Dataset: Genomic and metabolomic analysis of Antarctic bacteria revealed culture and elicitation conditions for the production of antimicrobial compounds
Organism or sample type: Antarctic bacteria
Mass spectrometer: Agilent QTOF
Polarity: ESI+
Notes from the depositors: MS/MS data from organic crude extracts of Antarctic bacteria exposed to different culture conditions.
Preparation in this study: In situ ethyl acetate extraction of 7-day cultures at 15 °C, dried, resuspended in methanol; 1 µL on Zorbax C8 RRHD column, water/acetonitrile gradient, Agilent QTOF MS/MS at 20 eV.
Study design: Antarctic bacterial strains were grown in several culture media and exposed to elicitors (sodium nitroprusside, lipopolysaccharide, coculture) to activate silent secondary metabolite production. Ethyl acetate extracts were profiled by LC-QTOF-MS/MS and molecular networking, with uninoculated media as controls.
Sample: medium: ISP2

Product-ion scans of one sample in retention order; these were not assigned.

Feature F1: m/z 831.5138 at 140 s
#Mass	Abundance
84.079	91
194.114	62
263.088	90
265.060	90
266.114	58
305.094	57
336.140	54
350.156	69
365.205	70
403.197	54
407.182	73
407.275	65
429.165	80
432.165	56
433.261	58
447.175	106
489.283	118
491.242	66
504.291	159
505.307	122
507.294	152
549.298	122
567.294	57
613.376	63
627.389	57
633.364	91
634.371	60
659.387	88
660.385	66
671.399	69
673.380	80
689.391	156
690.391	67
786.488	82
814.513	70
831.506	1000

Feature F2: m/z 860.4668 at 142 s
#Mass	Abundance
148.072	586
164.101	774
203.080	586
204.103	520
205.012	433
205.088	645
206.091	408
207.105	401
217.088	394
219.106	516
231.014	944
233.031	608
235.046	494
247.101	519
249.120	606
261.019	513
261.122	471
264.018	568
274.032	529
276.043	654
289.110	510
294.019	486
303.036	944
317.053	735
321.065	612
332.149	386
334.204	459
346.087	602
431.327	725
434.123	424
455.220	489
458.241	450
485.238	501
486.243	462
501.241	695
503.254	1000

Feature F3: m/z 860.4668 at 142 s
#Mass	Abundance
106.066	465
122.059	417
152.092	269
163.084	437
165.059	307
203.079	626
208.016	251
221.123	331
231.015	363
235.134	260
239.040	285
249.027	352
249.119	248
261.023	439
264.030	314
275.043	311
276.046	263
278.141	296
289.110	376
300.047	286
301.016	349
303.036	1000
305.052	493
306.049	325
317.045	555
318.172	250
321.045	253
334.210	548
376.048	243
388.119	320
391.204	380
418.114	267
501.237	639
502.238	348
503.248	377
517.251	275

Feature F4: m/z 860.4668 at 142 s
#Mass	Abundance
106.059	384
147.063	408
203.072	604
205.091	585
221.031	483
221.124	709
232.032	461
233.034	736
235.044	783
247.099	623
249.119	996
259.044	369
260.139	518
261.029	430
261.116	383
263.036	410
264.021	443
274.999	484
276.057	474
277.020	614
279.042	417
291.030	561
303.033	385
305.056	1000
317.050	583
334.204	693
346.079	453
350.194	538
373.102	492
375.117	522
377.096	464
388.208	449
424.277	440
484.239	424
501.233	672
503.251	518

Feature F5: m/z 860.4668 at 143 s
#Mass	Abundance
110.016	390
122.073	362
149.954	429
162.083	372
164.984	436
165.027	368
195.000	409
197.091	381
203.079	708
205.087	400
207.064	468
221.126	395
233.035	371
236.021	386
252.060	514
261.024	452
264.035	540
276.044	848
277.027	535
278.060	366
287.092	366
289.110	674
293.012	394
301.037	459
303.032	742
305.054	1000
317.054	717
319.024	398
345.289	493
348.137	415
387.119	424
429.307	552
431.328	541
485.238	461
501.223	526
502.233	373

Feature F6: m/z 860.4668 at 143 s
#Mass	Abundance
84.044	406
116.996	298
122.006	285
149.011	410
163.887	321
177.025	295
202.991	592
205.929	293
222.936	472
230.930	478
233.933	287
233.946	363
234.950	462
245.936	295
249.015	772
263.923	286
264.932	385
274.889	302
275.938	403
276.909	708
278.029	424
278.919	522
300.911	591
302.913	1000
304.039	316
304.925	495
345.934	419
385.950	369
387.031	323
417.051	325
431.069	308
431.141	650
443.946	286
485.032	353
501.040	315
505.046	352

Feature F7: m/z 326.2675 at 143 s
#Mass	Abundance
53.016	37
55.031	1000
56.033	186
57.008	49
67.023	37
69.040	166
74.029	34
74.990	45
77.003	33
86.021	40
127.997	38
129.837	37
172.037	36

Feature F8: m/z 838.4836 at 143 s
#Mass	Abundance
69.040	446
84.047	985
139.952	267
150.944	500
157.999	370
167.938	412
168.942	378
169.950	308
181.951	583
182.959	454
183.958	256
195.959	404
196.954	640
198.973	536
207.904	313
208.951	519
209.961	681
210.970	271
222.954	282
224.933	554
236.931	607
238.947	422
253.967	319
254.970	260
268.936	269
278.929	319
280.936	1000
291.950	452
296.044	301
365.989	284
377.065	267
379.089	316
380.081	307
436.091	330
437.101	283
463.064	353

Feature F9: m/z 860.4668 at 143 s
#Mass	Abundance
69.004	399
84.048	594
107.995	483
136.016	394
164.913	393
164.996	405
202.991	951
203.998	565
207.031	421
218.926	430
220.949	546
234.023	578
235.952	477
236.930	399
247.916	802
249.010	597
272.946	429
274.898	412
276.916	410
290.030	473
302.916	611
304.928	939
307.084	527
316.926	620
320.919	532
330.888	459
345.141	388
359.945	426
360.891	498
387.965	599
429.125	402
431.139	470
501.030	1000
503.047	457
718.081	410
719.044	429

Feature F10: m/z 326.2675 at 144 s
#Mass	Abundance
55.031	1000
57.046	182
69.043	41
69.999	92
91.012	139
143.011	80
155.025	37
158.028	50
187.004	61
209.951	73
211.003	47

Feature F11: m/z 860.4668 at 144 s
#Mass	Abundance
150.884	976
193.863	801
202.987	427
209.033	408
221.037	494
230.926	541
232.938	948
236.926	568
249.015	506
260.916	783
261.919	594
263.921	523
275.931	569
276.898	401
288.994	669
300.896	393
302.913	1000
304.934	854
305.932	578
305.958	473
306.905	454
314.905	506
320.053	547
320.916	736
329.917	403
334.069	683
359.900	425
373.955	560
389.037	419
429.120	474
454.951	457
483.023	459
485.046	400
501.029	419
502.035	458
503.038	557

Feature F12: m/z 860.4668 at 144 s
#Mass	Abundance
94.994	400
191.941	406
202.996	425
204.016	471
205.010	560
208.949	464
210.096	375
217.000	364
218.929	444
221.033	964
232.938	468
234.025	386
234.952	667
247.000	490
247.916	370
248.005	425
262.933	618
275.935	510
276.016	379
278.923	554
288.047	541
302.914	956
303.918	569
304.927	758
304.982	389
311.913	379
383.943	432
385.957	489
387.974	417
402.943	558
429.138	570
431.146	1000
457.061	502
485.041	453
501.029	742
583.772	379
